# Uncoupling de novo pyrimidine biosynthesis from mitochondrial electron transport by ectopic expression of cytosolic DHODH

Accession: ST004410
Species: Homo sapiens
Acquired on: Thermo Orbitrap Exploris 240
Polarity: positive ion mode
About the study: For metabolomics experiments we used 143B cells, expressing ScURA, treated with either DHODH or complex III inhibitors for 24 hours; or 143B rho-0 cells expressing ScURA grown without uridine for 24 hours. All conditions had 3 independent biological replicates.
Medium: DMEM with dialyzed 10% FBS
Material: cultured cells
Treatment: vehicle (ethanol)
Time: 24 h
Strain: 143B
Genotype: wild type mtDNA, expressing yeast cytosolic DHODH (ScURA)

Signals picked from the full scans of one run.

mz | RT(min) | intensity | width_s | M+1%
359.164 | 1.26 | 2.8e5 | 13 | -
269.247 | 1.26 | 2.0e5 | 19 | -
277.216 | 1.26 | 1.4e5 | 16 | -
312.217 | 1.27 | 6.3e5 | 12 | 22
267.172 | 1.27 | 2.9e5 | 17 | -
309.170 | 1.27 | 2.2e5 | 9 | -
369.227 | 1.27 | 2.1e5 | 14 | -
384.238 | 1.27 | 2.1e5 | 12 | -
326.305 | 1.27 | 1.9e5 | 22 | -
530.288 | 1.27 | 1.8e5 | 19 | -
484.327 | 1.27 | 1.8e5 | 16 | -
733.906 | 1.27 | 1.8e5 | 8 | -
568.340 | 1.27 | 1.7e5 | 21 | -
340.212 | 1.27 | 1.6e5 | 8 | -
313.237 | 1.27 | 1.4e5 | 7 | -
246.152 | 1.29 | 7.2e5 | 10 | -
293.175 | 1.29 | 7.1e5 | 13 | 17
429.248 | 1.29 | 4.3e5 | 11 | -
295.227 | 1.29 | 4.0e5 | 14 | -
297.242 | 1.29 | 3.9e5 | 13 | -
278.212 | 1.29 | 3.0e5 | 22 | -
165.055 | 1.29 | 2.7e5 | 22 | -
265.180 | 1.29 | 2.5e5 | 16 | -
237.112 | 1.29 | 2.2e5 | 20 | -
356.280 | 1.29 | 2.0e5 | 19 | -
510.392 | 1.29 | 2.0e5 | 20 | -
297.170 | 1.29 | 1.4e5 | 10 | -
255.123 | 1.29 | 1.3e5 | 7 | -
255.195 | 1.29 | 1.2e5 | 6 | -
295.190 | 1.30 | 8.2e5 | 11 | 22
395.243 | 1.30 | 7.0e5 | 20 | 27
432.238 | 1.30 | 6.3e5 | 16 | -
394.289 | 1.30 | 5.0e5 | 19 | -
413.253 | 1.30 | 4.9e5 | 16 | -
281.175 | 1.30 | 4.5e5 | 13 | -
268.126 | 1.30 | 4.2e5 | 18 | -
436.355 | 1.30 | 4.0e5 | 21 | -
323.185 | 1.30 | 3.9e5 | 21 | -
299.258 | 1.30 | 3.3e5 | 16 | -
269.211 | 1.30 | 2.8e5 | 15 | -
506.360 | 1.30 | 2.3e5 | 19 | -
434.254 | 1.30 | 2.3e5 | 10 | -
232.137 | 1.30 | 2.2e5 | 9 | -
344.243 | 1.30 | 2.2e5 | 17 | -
247.227 | 1.30 | 1.9e5 | 21 | -
241.216 | 1.30 | 1.7e5 | 14 | -
456.332 | 1.30 | 1.5e5 | 8 | -
275.258 | 1.30 | 1.4e5 | 18 | -
281.247 | 1.30 | 1.4e5 | 17 | -
550.351 | 1.30 | 1.3e5 | 9 | -
314.196 | 1.30 | 1.3e5 | 7 | -
445.233 | 1.32 | 3.5e5 | 14 | -
279.232 | 1.32 | 3.3e5 | 16 | -
404.264 | 1.32 | 2.5e5 | 10 | -
310.201 | 1.32 | 2.3e5 | 15 | -
430.203 | 1.32 | 2.0e5 | 18 | -
271.227 | 1.32 | 1.9e5 | 20 | -
344.207 | 1.32 | 1.8e5 | 8 | -
249.206 | 1.32 | 1.8e5 | 15 | -
257.190 | 1.32 | 1.7e5 | 23 | -
377.263 | 1.32 | 1.5e5 | 15 | -
369.170 | 1.34 | 6.8e5 | 16 | 24
281.102 | 1.34 | 6.0e5 | 17 | -
311.180 | 1.34 | 4.3e5 | 26 | 35
367.132 | 1.34 | 3.6e5 | 10 | -
466.329 | 1.34 | 3.6e5 | 18 | -
309.206 | 1.34 | 2.3e5 | 17 | -
328.321 | 1.34 | 2.2e5 | 22 | -
299.185 | 1.34 | 2.1e5 | 13 | -
207.117 | 1.34 | 1.8e5 | 21 | -
213.185 | 1.34 | 1.8e5 | 15 | -
502.293 | 1.34 | 1.8e5 | 18 | -
253.216 | 1.34 | 1.8e5 | 15 | -
570.356 | 1.34 | 1.6e5 | 13 | -
307.238 | 1.34 | 1.4e5 | 15 | -
270.243 | 1.34 | 1.3e5 | 12 | -
96.795 | 1.34 | 1.3e5 | 12 | -
293.211 | 1.34 | 1.3e5 | 9 | -
105.070 | 1.35 | 8.2e5 | 16 | -
281.267 | 1.35 | 6.3e5 | 16 | -
255.159 | 1.35 | 5.1e5 | 11 | -
480.345 | 1.35 | 5.1e5 | 19 | 27
329.154 | 1.35 | 3.5e5 | 21 | -
482.324 | 1.35 | 3.3e5 | 21 | -
272.186 | 1.35 | 3.1e5 | 13 | -
430.280 | 1.35 | 3.1e5 | 16 | -
428.264 | 1.35 | 3.0e5 | 11 | -
435.343 | 1.35 | 3.0e5 | 19 | -
177.055 | 1.35 | 2.4e5 | 12 | -
415.212 | 1.35 | 2.3e5 | 15 | -
159.065 | 1.35 | 2.2e5 | 7 | -
283.190 | 1.35 | 2.2e5 | 18 | -
269.175 | 1.35 | 2.1e5 | 16 | -
263.237 | 1.35 | 2.0e5 | 20 | -
209.190 | 1.35 | 1.9e5 | 16 | -
494.361 | 1.35 | 1.9e5 | 21 | -
316.212 | 1.35 | 1.8e5 | 13 | -
442.280 | 1.35 | 1.8e5 | 8 | -
254.248 | 1.35 | 1.8e5 | 9 | -
433.242 | 1.35 | 1.7e5 | 15 | -
